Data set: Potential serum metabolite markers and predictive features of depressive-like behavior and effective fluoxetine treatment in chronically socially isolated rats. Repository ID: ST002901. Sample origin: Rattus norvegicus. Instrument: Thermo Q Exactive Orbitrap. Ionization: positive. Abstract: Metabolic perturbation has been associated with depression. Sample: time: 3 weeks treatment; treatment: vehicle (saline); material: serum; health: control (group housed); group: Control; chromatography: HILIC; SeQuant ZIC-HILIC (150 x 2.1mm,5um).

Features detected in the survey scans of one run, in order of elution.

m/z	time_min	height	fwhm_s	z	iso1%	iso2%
240.231	8.00	2.1e5	17	-	-	-
196.097	8.00	1.9e5	17	-	-	-
159.113	8.00	1.9e5	14	-	-	-
278.093	8.00	1.8e5	23	-	-	-
83.069	8.00	1.4e5	63	-	-	-
157.133	8.00	1.4e5	17	-	-	-
318.190	8.00	1.1e5	14	-	-	-
211.107	8.00	1.1e5	20	-	-	-
129.138	8.00	9.8e4	13	-	-	-
208.133	8.00	9.5e4	17	-	-	-
156.072	8.00	4.7e4	40	-	-	-
111.092	8.00	4.4e4	53	-	-	-
133.063	8.00	4.2e4	33	-	-	-
240.105	8.00	3.8e4	33	-	-	-
468.308	8.06	1.6e6	13	1	21	-
146.117	8.06	1.1e6	13	-	-	-
452.276	8.06	8.7e5	10	-	-	-
313.273	8.06	8.0e5	17	-	-	-
328.211	8.06	3.9e5	10	-	-	-
171.113	8.06	3.2e5	13	-	-	-
263.141	8.06	2.2e5	30	-	-	-
429.372	8.06	2.0e5	13	1	40	-
85.067	8.06	1.5e5	60	-	-	-
196.016	8.06	1.4e5	37	-	-	-
288.180	8.06	1.4e5	20	-	-	-
181.014	8.06	1.2e5	66	-	-	-
83.040	8.06	1.1e5	66	-	-	-
180.102	8.06	1.0e5	66	-	-	-
83.074	8.06	9.2e4	30	-	-	-
139.086	8.06	7.2e4	23	-	-	-
83.072	8.06	6.5e4	23	-	-	-
170.096	8.06	5.4e4	80	-	-	-
573.302	8.11	4.2e5	13	-	-	-
139.119	8.11	3.1e5	56	-	-	-
276.017	8.11	2.9e5	20	-	-	-
121.028	8.11	2.6e5	10	-	-	-
197.001	8.11	2.5e5	77	-	-	-
224.011	8.11	2.4e5	73	-	-	-
110.060	8.11	2.4e5	17	-	-	-
155.118	8.11	2.3e5	13	-	-	-
83.070	8.11	9.9e4	34	-	-	-
141.983	8.11	8.3e4	33	-	-	-
186.981	8.11	7.1e4	23	-	-	-
133.062	8.11	5.3e4	80	-	-	-
197.128	8.17	8.8e5	10	-	-	-
842.589	8.17	5.7e5	14	-	-	-
606.368	8.17	1.6e5	20	2	41	-
83.080	8.17	1.3e5	57	-	-	-
162.076	8.17	7.9e4	60	-	-	-
141.958	8.17	6.4e4	66	-	-	-
82.053	8.17	5.5e4	176	-	-	-
792.589	8.22	9.7e5	17	1	37	-
69.045	8.22	4.0e5	10	-	-	-
90.064	8.28	9.4e5	10	-	-	-
754.537	8.28	8.7e5	10	-	-	-
850.592	8.28	5.4e5	10	-	-	-
822.634	8.28	2.9e5	14	-	-	-
800.614	8.34	1.1e6	10	-	-	-
824.577	8.34	9.8e5	20	1	55	-
822.562	8.34	9.3e5	20	1	57	-
815.631	8.34	4.4e5	14	1	47	-
184.073	8.34	3.1e5	20	-	-	-
770.566	8.34	2.8e5	14	-	-	-
207.112	8.40	1.4e6	10	-	-	-
84.619	8.40	4.5e5	10	-	-	-
104.111	8.45	1.6e6	19	-	-	-
744.588	8.45	1.3e6	13	1	41	-
748.582	8.45	1.1e6	10	1	24	-
718.572	8.45	8.0e5	10	-	-	-
84.508	8.45	7.3e5	13	-	-	-
104.100	8.45	7.1e5	13	-	-	-
829.609	8.45	1.5e5	14	-	-	-
838.555	8.51	6.0e5	16	-	-	-
67.042	8.51	3.8e5	132	-	-	-
522.281	8.51	3.0e5	13	-	-	-
524.297	8.51	2.3e5	13	-	-	-
205.120	8.56	1.5e6	10	-	-	-
858.582	8.56	1.5e6	16	1	53	-
546.281	8.56	1.4e6	36	-	-	-
84.081	8.56	1.4e6	82	-	-	-
143.118	8.56	1.1e6	19	-	-	-
842.588	8.56	9.0e5	16	1	50	-
840.571	8.56	6.8e5	13	-	-	-
145.049	8.56	5.9e5	13	-	-	-
796.546	8.56	3.0e5	20	-	-	-
126.055	8.56	3.0e5	16	-	-	-
225.087	8.56	2.1e5	56	-	-	-
111.020	8.56	9.8e4	109	-	-	-
132.055	8.56	9.2e4	139	-	-	-
173.128	8.61	1.5e6	13	-	-	-
204.112	8.61	1.3e6	16	-	-	-
856.567	8.61	1.0e6	16	1	49	-
828.535	8.61	8.3e5	13	-	-	-
854.551	8.61	6.4e5	13	1	57	-
87.093	8.61	6.3e5	13	-	-	-
790.630	8.61	4.4e5	13	-	-	-
146.980	8.61	4.3e5	19	-	-	-
75.031	8.61	4.1e5	13	-	-	-
148.133	8.61	3.9e5	16	-	-	-
83.066	8.61	1.9e5	98	-	-	-
130.533	8.61	1.6e5	23	-	-	-
884.595	8.61	1.5e5	16	-	-	-
874.576	8.67	6.4e5	13	1	65	-
70.065	8.67	3.0e5	13	-	-	-
91.107	8.67	2.9e5	20	-	-	-
132.087	8.67	2.6e5	20	-	-	-
870.545	8.67	2.6e5	13	-	-	-
872.560	8.67	2.1e5	16	-	-	-
83.058	8.72	8.2e5	16	-	-	-
207.056	8.72	5.7e5	39	-	-	-
125.015	8.72	4.4e5	36	-	-	-
82.048	8.72	4.0e5	302	-	-	-
846.545	8.72	3.8e5	20	1	48	-
72.081	8.72	3.3e5	36	-	-	-
342.335	8.72	2.2e5	20	-	-	-
130.159	8.72	2.0e5	33	-	-	-
229.154	8.72	1.8e5	13	-	-	-
131.533	8.72	1.4e5	23	-	-	-
195.123	8.72	1.3e5	20	-	-	-
224.083	8.78	1.3e6	66	-	-	-
166.041	8.78	4.4e5	39	-	-	-
226.080	8.78	4.4e5	66	-	-	-
200.128	8.78	4.1e5	10	-	-	-
69.070	8.78	3.8e5	13	-	-	-
179.062	8.78	1.8e5	49	-	-	-
66.034	8.78	1.3e5	50	-	-	-
783.635	8.83	1.3e6	10	-	-	-
82.065	8.83	9.1e5	10	-	-	-
80.049	8.83	7.9e5	13	-	-	-
827.697	8.83	7.8e5	13	-	-	-
160.133	8.83	6.9e5	13	-	-	-
829.713	8.83	4.3e5	17	-	-	-
79.041	8.83	1.1e5	33	-	-	-
759.634	8.89	1.1e6	13	-	-	-
757.619	8.89	8.7e5	13	1	59	-
180.022	8.89	2.2e5	73	-	-	-
122.027	8.89	1.1e5	26	-	-	-
124.039	8.89	9.2e4	13	-	-	-
60.045	9.00	1.1e6	26	-	-	-
130.084	9.00	9.6e5	26	-	-	-
255.133	9.00	6.9e5	10	-	-	-
194.138	9.00	3.5e5	16	-	-	-
83.052	9.00	2.2e5	20	-	-	-
141.113	9.00	1.7e5	30	-	-	-
83.040	9.00	8.9e4	23	-	-	-
594.448	9.05	8.6e5	10	-	-	-
124.999	9.05	3.2e5	13	-	-	-
140.010	9.05	3.1e5	16	-	-	-
166.026	9.05	1.9e5	20	-	-	-
83.068	9.05	1.6e5	40	-	-	-
536.371	9.11	9.8e5	13	-	-	-
131.091	9.11	7.5e5	10	-	-	-
542.323	9.11	7.5e5	23	-	-	-
223.107	9.11	5.1e5	10	-	-	-
71.071	9.11	1.0e5	23	-	-	-
508.339	9.17	1.4e6	16	1	23	-
130.334	9.17	2.3e5	16	-	-	-
520.380	9.22	1.3e6	16	-	-	-
496.291	9.22	1.2e6	16	-	-	-
102.055	9.22	6.9e5	16	-	-	-
154.097	9.22	6.7e5	10	-	-	-
496.280	9.22	5.3e5	13	-	-	-
71.071	9.22	2.1e5	20	-	-	-
174.127	9.22	8.4e4	69	-	-	-
124.083	9.28	1.6e6	16	-	-	-
478.328	9.28	7.7e5	20	-	-	-
124.334	9.28	4.6e5	16	-	-	-
96.064	9.28	2.8e5	186	-	-	-
103.086	9.28	2.3e5	13	-	-	-
71.072	9.28	1.6e5	13	-	-	-
480.308	9.33	7.5e5	13	-	-	-
540.365	9.33	4.2e5	13	-	-	-
787.665	9.33	1.9e5	13	-	-	-
146.081	9.33	1.6e5	39	-	-	-
817.703	9.33	1.5e5	29	-	-	-
241.081	9.33	1.2e5	20	-	-	-
124.039	9.33	1.2e5	42	-	-	-
131.081	9.38	7.8e5	10	-	-	-
516.116	9.38	6.1e5	16	1	27	-
380.255	9.38	6.0e5	42	-	-	-
90.091	9.38	5.3e5	26	-	-	-
538.349	9.38	4.8e5	10	-	-	-
74.096	9.38	4.5e5	36	-	-	-
195.123	9.38	4.1e5	10	-	-	-
278.093	9.38	3.9e5	10	-	-	-
64.016	9.38	3.7e5	26	-	-	-
245.149	9.38	2.8e5	13	-	-	-
382.271	9.38	2.3e5	33	-	-	-
379.141	9.38	2.3e5	23	-	-	-
127.072	9.38	1.7e5	20	-	-	-
280.090	9.38	1.2e5	26	-	-	-
811.665	9.38	1.1e5	29	-	-	-
155.118	9.38	6.8e4	16	-	-	-
536.334	9.44	1.5e6	16	1	34	-
60.045	9.44	8.3e5	26	-	-	-
468.343	9.44	7.6e5	13	-	-	-
440.276	9.44	4.5e5	13	-	-	-
504.343	9.44	2.6e5	26	-	-	-
445.271	9.44	2.1e5	13	2	38	-
534.317	9.44	1.7e5	13	-	-	-
